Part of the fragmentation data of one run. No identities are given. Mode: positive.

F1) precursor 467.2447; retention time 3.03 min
Ion m/z|Relative intensity
467.2452|999
218.1763|53

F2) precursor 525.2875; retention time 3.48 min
Ion m/z|Relative intensity
525.2877|999

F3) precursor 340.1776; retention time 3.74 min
Ion m/z|Relative intensity
337.6702|999
340.1803|719
233.0683|361

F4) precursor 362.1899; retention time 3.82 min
Ion m/z|Relative intensity
362.1920|999
359.6791|526
245.0665|356

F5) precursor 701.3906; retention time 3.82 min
Ion m/z|Relative intensity
701.3906|999
133.0844|21

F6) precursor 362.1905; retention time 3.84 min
Ion m/z|Relative intensity
362.1906|999
359.6823|323

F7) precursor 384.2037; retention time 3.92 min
Ion m/z|Relative intensity
384.2030|999
209.0487|171
245.0744|141
233.0674|96
263.0739|96

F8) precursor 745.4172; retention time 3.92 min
Ion m/z|Relative intensity
745.4161|999
743.3967|38

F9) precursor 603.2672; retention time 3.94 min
Ion m/z|Relative intensity
415.1628|999
245.0699|657
227.0600|454
263.0798|325
416.1673|275
209.0472|69
246.0732|59
417.1720|44
229.0580|42
228.0641|41

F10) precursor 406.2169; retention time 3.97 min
Ion m/z|Relative intensity
406.2155|999
133.0852|68
277.0961|44
381.6947|41
144.0781|37
404.2047|34
403.7061|32

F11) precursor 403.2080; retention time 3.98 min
Ion m/z|Relative intensity
403.2064|999
233.0705|337
133.0873|270
177.1131|263
381.1979|243
174.0698|146
365.1460|144
218.1026|130
161.0678|127
196.0851|125

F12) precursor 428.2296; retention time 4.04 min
Ion m/z|Relative intensity
428.2291|999
425.7252|71
189.0395|68
133.0856|56
425.2281|54

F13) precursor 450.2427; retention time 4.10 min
Ion m/z|Relative intensity
450.2419|999
144.0777|61
447.2383|59
133.0865|49
447.7369|41
233.0717|36
177.1121|28
448.2416|24

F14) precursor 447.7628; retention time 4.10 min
Ion m/z|Relative intensity
144.0789|999
133.0876|971
233.0733|933
196.0833|874
177.1112|864
262.1258|593
425.7188|423
166.0921|378

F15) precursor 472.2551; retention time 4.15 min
Ion m/z|Relative intensity
472.2549|999
469.7570|70
469.2431|68
177.1161|63
133.0863|57
284.1404|43
144.0767|40
470.2399|40
347.1631|37
188.0979|36
166.0896|34

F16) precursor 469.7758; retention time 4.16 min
Ion m/z|Relative intensity
177.1093|999
133.0878|658
277.0904|518
240.1082|336
207.0552|328
447.2392|322
321.1264|313
447.7305|308

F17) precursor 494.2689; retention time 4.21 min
Ion m/z|Relative intensity
494.2675|999
491.2669|72
144.0764|70
177.1099|64
492.2531|58
133.0860|57
491.7547|49
166.0909|39
218.0926|38
233.0703|24
221.1426|23

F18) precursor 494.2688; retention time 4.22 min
Ion m/z|Relative intensity
494.2672|999
491.2627|168
166.0920|97
491.7614|62
492.2673|62
133.0855|57
177.1121|54
287.1429|41
144.0774|39

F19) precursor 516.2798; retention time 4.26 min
Ion m/z|Relative intensity
516.2819|999
513.2812|96
177.1115|90
513.7789|73
144.0776|52
133.0856|33
218.1067|30
514.2702|30

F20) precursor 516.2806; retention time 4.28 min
Ion m/z|Relative intensity
516.2792|999
513.2661|93
144.0789|82
133.0862|74
513.7703|71
177.1103|57
233.0736|37

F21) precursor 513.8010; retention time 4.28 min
Ion m/z|Relative intensity
133.0889|999
166.0929|775
144.0718|685

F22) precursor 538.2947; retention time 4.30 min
Ion m/z|Relative intensity
538.2930|999
133.0886|76
166.0890|67
535.7835|53
535.2903|44
210.1169|42
536.2814|42
177.1120|41

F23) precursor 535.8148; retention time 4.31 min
Ion m/z|Relative intensity
177.1119|999
133.0854|984
166.0875|887
144.0771|719
188.1010|419
513.7666|307
513.2723|302
277.0947|260

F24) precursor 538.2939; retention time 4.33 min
Ion m/z|Relative intensity
538.2935|999
133.0866|158
144.0772|90
177.1091|82
535.8026|77
536.2913|77
535.2878|74
536.7747|50

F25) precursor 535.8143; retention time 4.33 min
Ion m/z|Relative intensity
144.0784|999
133.0904|974
177.1117|646
221.1348|374

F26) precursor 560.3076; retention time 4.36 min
Ion m/z|Relative intensity
560.3069|999
133.0876|46
144.0770|45
557.3044|37
558.3050|34
557.7995|34
166.0897|33
177.1128|21
188.0988|20

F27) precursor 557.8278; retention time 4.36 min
Ion m/z|Relative intensity
133.0877|999
177.1129|849
144.0768|806
240.1177|707
188.1027|533
166.0902|502
124.0818|497

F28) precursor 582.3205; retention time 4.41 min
Ion m/z|Relative intensity
582.3216|999
133.0876|80
579.3080|51
580.3091|49
144.0760|44
166.0874|35
579.8153|28

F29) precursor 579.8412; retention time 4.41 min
Ion m/z|Relative intensity
133.0877|999
144.0759|892
188.1014|483
166.0884|418
277.1004|405

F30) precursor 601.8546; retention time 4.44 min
Ion m/z|Relative intensity
166.0900|999
133.0877|972
144.0754|870
177.1146|801
188.1035|341
221.1420|317

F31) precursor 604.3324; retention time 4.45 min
Ion m/z|Relative intensity
604.3329|999
133.0892|70
144.0797|69
221.1410|44

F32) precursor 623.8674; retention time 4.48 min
Ion m/z|Relative intensity
133.0869|999
144.0774|524
177.1130|487
188.1008|329
166.0900|216

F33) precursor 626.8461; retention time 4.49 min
Ion m/z|Relative intensity
626.8465|999
144.0800|99
624.3356|97
177.1107|43

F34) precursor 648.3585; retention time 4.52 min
Ion m/z|Relative intensity
648.3604|999
177.1150|105
645.3513|79
144.0764|79
166.0898|71
133.0870|70
188.1031|42
646.8483|37
645.8426|37

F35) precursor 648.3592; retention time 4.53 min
Ion m/z|Relative intensity
648.3606|999
144.0768|98
133.0880|79
166.0890|61
645.8412|56
646.3655|47
177.1149|44

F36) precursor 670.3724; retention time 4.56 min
Ion m/z|Relative intensity
670.3717|999
144.0764|86
177.1144|77
667.3552|62
133.0866|51
667.8655|42

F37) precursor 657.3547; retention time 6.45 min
Ion m/z|Relative intensity
657.3546|999
577.3931|521
578.3942|146
639.3353|109
515.3550|98
499.1928|88
455.1642|55
471.3226|54
551.2893|45
579.3974|44
367.1114|43

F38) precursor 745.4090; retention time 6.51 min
Ion m/z|Relative intensity
745.4075|999
665.4438|249
666.4470|128
587.2451|71
603.4088|59

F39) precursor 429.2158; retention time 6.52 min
Ion m/z|Relative intensity
429.2169|999
298.2737|429
254.2467|139
299.2728|104
312.2511|100
400.1740|93
327.1502|41
136.9274|40

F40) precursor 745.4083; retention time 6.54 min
Ion m/z|Relative intensity
745.4080|999
665.4439|224
666.4420|86
603.4091|55
727.4058|37
725.4629|35

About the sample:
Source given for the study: Homo sapiens
Acquired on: maXis
Material: child mattress dust
Health: no asthma
Title: Mattress Dust
